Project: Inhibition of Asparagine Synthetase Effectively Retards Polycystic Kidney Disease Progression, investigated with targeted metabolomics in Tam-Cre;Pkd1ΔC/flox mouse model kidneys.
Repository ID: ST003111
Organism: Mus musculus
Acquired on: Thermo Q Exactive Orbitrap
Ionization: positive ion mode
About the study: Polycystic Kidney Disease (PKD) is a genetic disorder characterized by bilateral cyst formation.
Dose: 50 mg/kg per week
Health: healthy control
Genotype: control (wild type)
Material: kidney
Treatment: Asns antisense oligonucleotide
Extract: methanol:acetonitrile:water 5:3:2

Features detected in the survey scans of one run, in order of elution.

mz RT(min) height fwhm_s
428.301 2.47 2.3e5 2
443.298 2.47 2.3e5 1
671.448 2.47 1.9e5 3
433.256 2.47 1.2e5 1
618.093 2.47 1.2e5 5
661.461 2.48 8.2e5 1
425.215 2.48 6.6e5 2
646.456 2.48 5.3e5 3
663.938 2.48 3.6e5 1
634.453 2.48 3.6e5 2
399.272 2.48 2.7e5 1
648.933 2.48 2.7e5 2
438.342 2.48 2.1e5 1
315.174 2.48 2.0e5 1
394.316 2.48 1.8e5 1
440.385 2.48 1.5e5 1
626.920 2.48 2.0e5 3
639.448 2.49 8.5e5 2
624.442 2.49 4.6e5 3
641.925 2.49 4.1e5 2
590.426 2.49 3.7e5 2
355.245 2.49 2.1e5 1
688.521 2.49 1.3e5 3
87.092 2.49 1.3e6 1
112.087 2.49 5.7e5 1
604.907 2.49 2.0e5 3
140.118 2.49 1.6e5 4
644.495 2.49 1.6e5 2
630.479 2.49 1.5e5 2
619.912 2.50 3.8e5 2
617.435 2.50 1.0e6 2
602.429 2.50 4.5e5 3
546.400 2.50 3.3e5 2
586.453 2.50 2.3e5 1
582.894 2.50 1.8e5 3
595.421 2.51 9.9e5 1
580.416 2.51 4.2e5 3
558.403 2.51 3.8e5 3
597.899 2.51 3.7e5 2
502.374 2.51 2.9e5 2
637.494 2.51 2.9e5 1
560.881 2.51 1.9e5 3
507.329 2.51 1.5e5 2
659.476 2.51 1.2e5 1
458.348 2.51 3.2e5 2
542.426 2.51 2.3e5 2
463.303 2.51 2.0e5 2
573.408 2.52 1.0e6 1
575.886 2.52 4.5e5 2
536.390 2.52 4.3e5 4
190.135 2.52 3.3e5 1
414.321 2.52 1.9e5 2
538.868 2.52 1.7e5 3
419.277 2.52 1.5e5 2
498.400 2.52 2.1e5 2
768.545 2.52 1.8e5 25
551.395 2.52 1.1e6 1
553.873 2.52 5.1e5 1
516.854 2.52 2.7e5 3
454.374 2.53 2.0e5 1
87.092 2.53 1.3e6 2
529.382 2.53 1.2e6 2
97.076 2.53 9.4e5 1
531.860 2.53 4.7e5 1
122.071 2.53 4.5e5 2
514.377 2.53 4.2e5 4
99.092 2.53 3.1e5 4
377.236 2.53 1.8e5 1
72.081 2.53 1.6e5 2
128.118 2.54 8.8e5 4
111.092 2.54 7.2e5 2
415.303 2.54 1.2e5 2
507.369 2.54 1.3e6 2
509.847 2.54 5.7e5 2
366.321 2.54 1.6e5 2
766.539 2.55 1.6e6 21
553.390 2.55 1.4e6 6
470.350 2.55 5.5e5 3
492.364 2.55 5.1e5 4
472.828 2.55 2.4e5 4
762.505 2.55 1.7e5 17
322.295 2.55 1.6e5 1
463.131 2.55 1.6e5 1
371.277 2.55 1.6e5 2
480.157 2.55 1.1e5 1
485.356 2.55 1.6e6 1
487.833 2.55 7.0e5 1
448.337 2.55 2.1e5 3
327.251 2.55 2.0e5 1
450.815 2.55 1.9e5 3
305.269 2.55 1.3e5 1
494.841 2.56 2.1e5 4
410.732 2.56 1.1e5 11
463.343 2.56 1.5e6 2
98.512 2.56 1.3e6 26
465.820 2.56 7.6e5 1
468.298 2.56 1.1e5 1
532.411 2.56 6.9e5 6
123.079 2.56 5.1e5 2
441.329 2.57 6.2e5 2
443.807 2.57 5.1e5 2
864.626 2.57 2.0e5 2
576.466 2.57 1.9e5 4
224.056 2.57 1.9e5 1
790.591 2.57 1.4e5 3
299.350 2.58 1.2e6 8
644.495 2.58 6.9e5 2
820.598 2.58 3.1e5 1
421.794 2.58 2.1e5 1
569.364 2.58 1.7e5 5
649.450 2.58 1.6e5 2
746.563 2.58 1.7e5 3
776.573 2.59 3.3e5 2
702.536 2.59 1.6e5 4
600.468 2.59 1.0e6 2
378.321 2.59 2.9e5 2
605.424 2.60 2.2e5 2
123.079 2.60 1.0e6 4
732.549 2.60 4.6e5 2
637.305 2.60 4.4e5 1
561.397 2.60 3.6e5 2
659.288 2.60 2.9e5 2
151.098 2.60 2.9e5 5
100.063 2.60 2.8e5 1
737.502 2.60 1.2e5 2
556.442 2.61 1.8e6 2
654.332 2.61 8.9e5 1
202.135 2.61 5.7e5 2
680.348 2.61 2.0e5 1
682.364 2.61 1.5e5 1
693.476 2.61 1.4e5 2
201.127 2.61 1.2e5 1
218.130 2.61 1.2e5 1
688.521 2.61 5.5e5 2
517.371 2.61 5.9e5 2
658.510 2.62 1.5e5 4
368.425 2.62 1.3e5 25
428.373 2.62 1.7e6 7
473.345 2.62 1.2e6 2
644.495 2.62 7.6e5 1
407.337 2.62 1.4e5 2
398.233 2.62 1.3e5 2
452.395 2.62 1.2e5 3
830.568 2.62 1.2e5 9
496.421 2.62 1.2e5 2
429.319 2.63 1.8e6 2
158.096 2.63 1.6e5 108
108.068 2.63 1.7e5 4
408.368 2.63 1.5e5 2
195.123 2.63 1.2e5 3
569.385 2.63 1.2e5 7
380.337 2.64 1.8e6 2
363.310 2.64 4.3e5 3
74.096 2.64 1.8e6 9
427.246 2.65 1.8e5 2
200.093 2.65 1.4e5 5
617.758 2.65 1.4e5 1
454.389 2.66 3.4e5 7
478.293 2.66 1.7e5 4
603.083 2.66 1.1e5 1
588.407 2.67 1.4e5 2
573.732 2.67 1.1e5 2
385.292 2.68 1.3e6 2
381.340 2.68 3.6e5 2
575.384 2.68 1.2e5 1
140.082 2.69 1.7e6 2
319.284 2.69 7.1e5 2
95.061 2.69 4.0e5 2
151.098 2.69 2.9e5 7
559.057 2.69 1.5e5 2
364.342 2.69 1.3e5 2
362.326 2.69 1.2e5 2
341.266 2.70 1.3e6 2
336.311 2.70 1.2e6 2
455.393 2.70 1.1e5 7
144.982 2.70 9.9e5 51
546.033 2.70 1.2e5 1
360.362 2.70 1.4e6 7
270.316 2.70 1.4e6 7
174.128 2.70 2.7e5 102
336.326 2.70 2.3e5 1
702.536 2.70 2.1e5 2
804.552 2.70 2.0e5 26
544.381 2.70 1.6e5 1
529.706 2.70 1.4e5 2
88.178 2.70 1.2e5 31
430.389 2.70 1.2e5 8
90.067 2.70 1.1e5 31
840.588 2.71 1.4e5 8
136.087 2.72 3.5e5 5
658.510 2.73 3.6e5 3
614.484 2.73 7.7e5 3
619.439 2.73 1.7e5 3
742.018 2.73 1.2e5 2
719.503 2.74 1.7e5 2
86.080 2.74 3.0e5 5
96.056 2.74 1.6e5 5
571.461 2.75 4.0e5 3
96.068 2.75 3.5e5 3
575.413 2.75 2.8e5 3
